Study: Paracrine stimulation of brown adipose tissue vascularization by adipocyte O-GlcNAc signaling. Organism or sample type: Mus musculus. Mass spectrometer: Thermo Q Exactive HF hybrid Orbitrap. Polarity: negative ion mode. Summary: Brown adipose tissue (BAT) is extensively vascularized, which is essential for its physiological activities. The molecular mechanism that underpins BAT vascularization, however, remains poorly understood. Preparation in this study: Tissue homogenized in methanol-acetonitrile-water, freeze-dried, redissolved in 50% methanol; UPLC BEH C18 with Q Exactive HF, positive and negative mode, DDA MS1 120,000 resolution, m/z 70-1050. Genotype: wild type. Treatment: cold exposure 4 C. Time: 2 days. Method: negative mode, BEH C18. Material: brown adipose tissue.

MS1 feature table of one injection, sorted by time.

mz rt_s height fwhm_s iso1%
271.9068 771 2.7e4 4 -
396.8481 771 2.3e4 2 -
270.8905 771 2.1e4 3 -
362.8966 771 1.7e4 3 -
464.8351 771 1.4e4 2 -
338.8781 771 1.4e4 4 -
133.0143 772 7.9e4 5 -
122.0329 772 7.5e4 11 6
216.9093 772 6.1e4 3 -
117.0194 772 4.8e4 6 -
225.0615 772 4.0e4 6 -
147.0300 772 4.0e4 9 -
132.0303 772 3.3e4 3 -
98.9559 772 3.3e4 3 -
112.9373 772 2.2e4 3 -
308.0985 772 2.2e4 5 -
129.0194 772 2.1e4 31 -
205.0353 772 1.9e4 4 -
103.0037 772 1.9e4 9 -
336.8586 772 1.3e4 2 -
191.0198 772 1.9e5 4 6
111.0088 772 3.2e4 3 -
195.0510 772 2.4e4 5 -
196.9761 772 2.0e4 3 -
118.9421 772 1.6e4 4 -
122.9695 772 1.5e4 3 -
218.9497 774 3.0e4 7 -
78.9590 774 2.2e4 26 -
390.9010 774 1.7e4 7 -
133.0507 774 1.6e4 10 -
96.9696 774 8.1e4 30 -
254.9262 774 3.7e4 9 -
354.9246 774 3.0e4 6 -
422.9120 774 1.9e4 6 -
165.0227 774 1.6e4 9 -
98.9719 774 1.3e4 6 -
286.9370 775 3.4e4 5 -
322.9136 775 3.2e4 7 -
164.9571 775 2.4e4 15 -
165.0153 775 1.7e4 8 -
162.8936 775 1.6e4 15 -
490.8991 775 1.5e4 6 -
129.9758 775 2.5e5 6 -
119.9470 776 6.6e4 19 -
137.0244 776 1.8e4 2 -
249.9967 777 2.5e4 15 13
226.9659 777 1.6e4 20 -
137.0245 779 1.9e4 6 -
165.0153 779 1.3e4 10 -
310.9309 780 1.3e4 13 -
112.9857 780 2.7e5 4 -
146.9615 782 2.3e4 5 -
112.9857 782 1.9e5 12 -
137.0245 784 1.7e4 3 -
130.9922 785 6.6e4 6 -
116.9286 787 4.3e4 90 -
137.0245 787 1.9e4 5 -
181.9472 787 1.4e4 24 -
161.0457 791 8.0e4 12 -
161.0457 794 7.5e4 13 -
134.8948 794 2.2e4 42 -
101.0244 794 7.6e4 22 -
158.9787 795 9.3e4 7 -
145.0507 795 1.5e4 7 -
207.0509 796 3.3e4 38 -
75.0087 796 1.8e5 14 -
130.9923 798 8.3e4 24 -
75.0087 799 2.4e5 3 -
130.0874 799 8.4e4 14 -
88.9880 799 7.0e4 8 -
78.9590 799 1.7e4 24 -
145.0507 802 1.4e4 3 -
158.9787 802 1.2e5 8 -
96.9696 802 5.0e4 15 -
88.9880 803 1.2e5 4 3
75.0087 804 2.9e5 5 -
145.0507 805 1.4e4 6 -
179.0561 805 1.3e4 5 -
158.9787 807 1.2e5 6 14
101.0244 807 7.4e4 8 -
75.0087 808 3.2e5 6 -
161.0456 808 7.1e4 4 -
105.0193 811 5.2e4 69 -
179.0561 811 1.3e4 8 -
121.0296 814 2.0e5 13 -
88.9880 814 1.6e5 19 -
126.9051 814 1.3e5 36 -
158.9787 814 1.2e5 12 -
112.9857 815 8.2e4 6 -
143.9157 816 4.5e4 95 -
145.0507 816 1.4e4 4 -
112.9857 817 7.9e4 5 3
160.9762 817 1.8e4 58 -
116.0717 818 5.3e4 22 -
161.0457 820 7.8e4 14 -
112.9857 822 7.3e4 3 -
75.0087 823 3.2e5 9 -
101.0244 823 8.0e4 4 -
99.9258 823 3.0e4 57 -
145.0507 823 1.5e4 4 -
112.9857 825 7.8e4 4 -
122.0248 826 8.4e4 4 -
130.9923 826 7.9e4 13 -
145.0507 826 1.6e4 7 -
130.0874 826 7.8e4 7 -
101.0244 827 7.6e4 9 -
146.9614 827 6.4e4 38 -
165.0194 829 1.3e5 2 -
112.9857 829 7.2e4 4 -
88.9880 830 1.3e5 10 -
126.9051 831 1.4e5 17 -
75.0087 832 3.3e5 8 -
122.0248 832 8.9e4 5 -
179.0561 832 1.3e4 17 -
146.9614 836 6.4e4 5 -
121.0296 836 6.7e4 6 -
145.0507 838 1.4e4 9 -
122.0248 839 9.2e4 4 -
88.9880 840 9.1e4 9 -
99.9258 842 2.8e4 21 -
130.0874 843 8.3e4 10 -
75.0087 845 2.7e5 4 -
124.0404 845 5.4e4 80 -
116.0717 845 5.3e4 9 -
145.0507 845 1.5e4 8 -
146.9661 846 2.6e5 6 -
130.0874 847 7.9e4 10 -
179.0561 848 1.3e4 11 -
145.0507 849 1.5e4 4 -
75.0087 850 2.8e5 10 -
146.9614 850 8.1e4 7 -
126.9051 851 1.2e5 7 -
101.0244 853 7.8e4 4 -
130.9923 854 7.4e4 23 -
124.0404 854 5.4e4 25 -
145.0507 854 1.5e4 9 -
112.9857 855 8.7e4 20 3
146.9661 855 2.5e5 19 -
101.0244 855 8.0e4 4 -
122.0248 857 1.0e5 22 -
161.0457 857 8.0e4 38 -
112.9857 858 6.8e4 2 -
146.9614 859 8.1e4 9 -
101.0244 860 8.0e4 11 -
112.9857 860 7.5e4 5 -
146.9614 861 7.1e4 7 -
75.0087 863 2.9e5 5 -
145.0507 863 1.3e4 4 -
75.0087 865 3.1e5 3 -
112.9857 865 8.1e4 4 -
179.0561 866 1.4e4 14 -
88.9880 868 1.2e5 15 3
161.0457 868 7.6e4 7 -
112.9857 869 7.1e4 3 -
145.0507 869 1.5e4 4 -
145.0507 871 1.5e4 5 -
130.9923 872 7.2e4 7 -
179.0561 874 1.5e4 5 -
75.0087 875 3.1e5 7 -
122.0248 875 9.9e4 9 -
145.0507 877 1.4e4 8 -
116.0717 877 5.4e4 48 -
88.9880 878 1.2e5 3 -
130.9923 878 7.3e4 9 -
101.0244 878 7.8e4 10 -
161.0456 879 7.6e4 14 -
124.0404 879 5.2e4 11 -
122.0248 880 1.0e5 13 -
112.9857 880 7.0e4 4 -
146.9614 882 7.9e4 5 -
88.9880 884 1.3e5 6 -
105.0193 884 4.5e4 23 -
145.0507 884 1.5e4 5 -
75.0087 885 2.9e5 4 -
146.9614 886 7.2e4 4 -
112.9857 887 7.3e4 7 -
130.9923 888 7.2e4 7 -
88.9880 889 1.1e5 8 -
130.0874 889 7.7e4 21 -
101.0244 890 8.3e4 18 -
96.9696 890 3.4e4 8 -
75.0087 890 2.7e5 5 -
146.9614 891 6.9e4 6 -
145.0507 891 1.3e4 9 -
161.0456 892 7.4e4 3 -
112.9857 892 6.9e4 4 -
105.0193 894 3.5e4 4 -
75.0087 895 3.3e5 6 -
146.9614 896 6.5e4 3 3
124.0404 896 5.2e4 8 -
179.0561 898 1.4e4 16 -
